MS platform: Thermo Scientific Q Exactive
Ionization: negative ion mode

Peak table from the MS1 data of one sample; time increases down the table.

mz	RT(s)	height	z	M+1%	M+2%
114.019	78	5.3e4	-	-	-
125.097	78	5.2e4	-	-	-
100.004	78	4.6e4	-	-	-
185.118	78	4.3e4	-	-	-
134.047	78	3.9e5	1	6	6
143.107	79	2.3e5	-	-	-
171.102	79	9.9e4	1	9	-
151.040	79	9.0e4	-	-	-
150.002	79	6.6e4	-	-	-
108.022	79	5.1e4	-	-	-
156.991	80	5.7e4	-	-	-
227.087	80	6.4e4	-	-	-
128.035	80	5.3e4	-	-	-
121.072	81	4.8e4	-	-	-
72.009	85	4.2e4	-	-	-
235.953	88	3.7e5	-	-	-
236.953	92	4.7e4	-	-	-
286.912	105	4.7e4	-	-	-
98.949	118	3.9e5	-	-	-
298.943	118	2.7e5	1	5	4
489.277	118	1.4e5	1	29	-
100.946	118	1.2e5	-	-	-
473.282	121	8.6e4	1	28	-
307.195	121	4.7e4	-	-	-
200.986	121	8.8e4	-	-	-
215.997	121	5.0e4	-	-	-
439.113	121	4.2e4	-	-	-
218.979	122	7.7e4	-	-	-
98.956	122	4.9e4	-	-	-
250.145	123	1.6e5	1	15	-
547.282	123	7.3e4	1	31	-
499.149	123	7.3e4	1	19	-
187.007	123	4.0e4	-	-	-
172.991	123	2.7e5	-	-	-
328.065	123	4.7e4	-	-	-
315.137	124	3.6e5	1	14	-
158.987	124	6.2e4	-	-	-
283.110	125	1.0e5	1	16	-
229.958	127	7.3e4	-	-	-
156.012	127	5.8e4	-	-	-
300.870	127	5.2e4	-	-	-
213.964	127	4.0e4	-	-	-
188.905	129	7.6e4	-	-	-
243.992	130	9.8e4	1	9	-
239.013	130	9.4e4	-	-	-
217.017	131	6.5e4	-	-	-
126.952	133	6.8e4	-	-	-
126.953	135	1.2e5	-	-	-
248.080	136	2.2e5	2	27	-
239.129	136	7.3e4	1	14	-
207.012	136	4.6e4	-	-	-
497.167	136	4.1e4	-	-	-
181.017	138	6.3e4	1	22	-
194.906	140	1.3e5	-	-	-
137.024	140	8.4e4	-	-	-
84.951	140	7.4e4	-	-	-
82.954	140	2.2e5	-	-	-
246.008	140	2.1e5	1	8	-
367.358	141	1.0e5	1	23	-
769.502	141	7.5e4	1	49	15
365.342	142	4.5e4	-	-	-
327.233	142	2.9e5	1	26	-
160.914	142	4.2e4	-	-	-
339.327	143	1.1e5	1	20	-
134.894	144	9.1e4	-	-	-
118.918	144	5.0e4	-	-	-
309.279	144	4.0e4	-	-	-
297.280	145	9.4e4	1	29	-
278.000	145	8.8e4	-	-	-
313.931	145	5.1e4	-	-	-
76.970	145	2.8e5	-	-	-
149.009	145	1.3e5	-	-	-
329.248	145	9.8e4	-	-	-
91.022	145	7.9e4	-	-	-
305.248	145	6.4e4	-	-	-
118.004	145	6.3e4	-	-	-
379.252	146	3.4e5	1	22	-
567.535	146	2.6e5	1	41	-
146.966	146	2.6e5	-	-	-
225.025	146	7.5e4	-	-	-
177.996	146	7.4e4	-	-	-
138.056	146	6.0e4	-	-	-
329.269	146	5.8e4	-	-	-
221.986	146	5.0e4	-	-	-
307.264	146	4.6e4	-	-	-
161.108	146	4.3e4	-	-	-
343.285	147	3.8e5	1	21	8
182.046	147	2.6e5	1	10	-
255.366	147	2.5e5	-	-	-
106.041	147	5.8e4	-	-	-
256.369	147	1.1e5	-	-	-
209.129	147	6.7e4	-	-	-
417.904	147	5.2e4	-	-	-
357.938	147	5.1e4	-	-	-
91.022	148	4.3e5	-	-	-
95.025	148	2.3e5	-	-	-
339.927	148	1.2e5	-	-	-
93.034	148	8.2e4	-	-	-
360.934	148	4.6e4	-	-	-
141.067	148	4.1e4	-	-	-
253.218	148	1.4e5	-	-	-
163.040	148	9.9e4	-	-	-
156.001	148	8.2e4	-	-	-
254.030	148	7.9e4	-	-	-
258.240	148	7.5e4	-	-	-
301.238	148	7.3e4	-	-	-
592.363	148	5.8e4	-	-	-
309.170	148	5.0e4	-	-	-
126.953	148	4.9e4	-	-	-
138.953	148	4.0e4	-	-	-
107.050	148	4.0e4	-	-	-
145.040	149	5.5e4	-	-	-
277.217	149	4.4e4	-	-	-
393.267	149	4.3e4	-	-	-
149.024	150	1.4e5	-	-	-
875.535	150	6.3e4	-	-	-
915.597	151	2.2e5	1	60	23
124.984	151	7.0e4	-	-	-
968.222	151	6.8e4	1	92	91
975.618	151	5.9e4	1	73	-
391.288	151	5.5e4	-	-	-
483.441	151	4.6e4	-	-	-
150.019	151	4.3e4	-	-	-
335.902	151	4.0e4	-	-	-
195.114	151	4.0e4	-	-	-
144.020	151	4.0e4	-	-	-
171.012	151	4.0e4	-	-	-
773.587	151	2.4e5	1	63	20
251.013	151	1.7e5	-	-	-
746.167	151	1.1e5	1	58	36
820.186	151	1.0e5	1	76	58
823.738	151	9.7e4	1	51	-
894.204	151	9.2e4	1	74	57
529.847	151	8.9e4	1	35	-
277.181	151	8.6e4	-	-	-
675.520	151	6.6e4	-	-	-
605.478	151	6.4e4	-	-	-
201.149	151	5.9e4	-	-	-
557.493	151	4.8e4	-	-	-
239.129	151	4.7e4	-	-	-
156.066	151	4.7e4	-	-	-
180.030	151	4.5e4	-	-	-
313.238	151	4.5e4	-	-	-
795.708	151	4.2e4	-	-	-
681.296	151	4.1e4	-	-	-
299.201	152	4.0e5	1	21	-
600.492	152	3.0e5	-	-	-
474.403	152	2.1e5	1	23	-
301.217	152	1.5e5	-	-	-
501.431	152	1.4e5	1	49	-
621.473	152	1.2e5	1	33	-
669.530	152	1.2e5	1	43	-
671.546	152	1.0e5	-	-	-
533.420	152	9.3e4	-	-	-
703.551	152	9.1e4	1	49	-
527.446	152	7.6e4	1	48	-
711.447	152	7.6e4	1	41	-
698.286	152	6.9e4	-	-	-
220.147	152	6.1e4	-	-	-
572.461	152	5.9e4	-	-	-
711.288	152	5.5e4	-	-	-
699.520	152	5.3e4	-	-	-
727.551	152	5.1e4	-	-	-
679.551	152	4.8e4	-	-	-
653.536	152	4.8e4	-	-	-
817.211	152	4.4e4	-	-	-
743.193	152	4.2e4	-	-	-
255.364	152	4.1e5	-	-	-
179.038	152	3.8e5	-	-	-
236.105	152	2.3e5	1	19	-
356.171	152	1.8e5	1	24	-
672.149	152	9.0e4	1	51	30
651.520	152	8.1e4	1	46	-
165.109	152	7.6e4	-	-	-
529.855	152	7.1e4	1	45	-
641.535	152	4.8e4	1	52	-
287.223	152	4.7e4	-	-	-
119.947	152	4.6e4	-	-	-
329.152	152	4.5e4	-	-	-
543.441	152	4.0e4	-	-	-
114.936	153	4.0e5	-	-	-
221.154	153	1.7e5	-	-	-
213.186	153	1.6e5	-	-	-
729.588	153	1.2e5	1	47	-
529.071	153	9.8e4	-	-	-
164.972	153	9.1e4	-	-	-
227.092	153	7.5e4	-	-	-
194.045	153	5.6e4	-	-	-
94.951	153	4.5e4	-	-	-
697.562	153	4.1e4	-	-	-
655.551	153	3.0e5	1	40	-
697.291	153	2.2e5	1	21	-
431.139	153	1.7e5	1	27	-
571.457	153	1.4e5	-	-	-
132.045	153	1.3e5	-	-	-
155.027	153	8.9e4	-	-	-
601.495	153	7.6e4	-	-	-
613.505	153	6.1e4	-	-	-
672.549	153	5.2e4	-	-	-
822.165	153	4.6e4	1	80	-
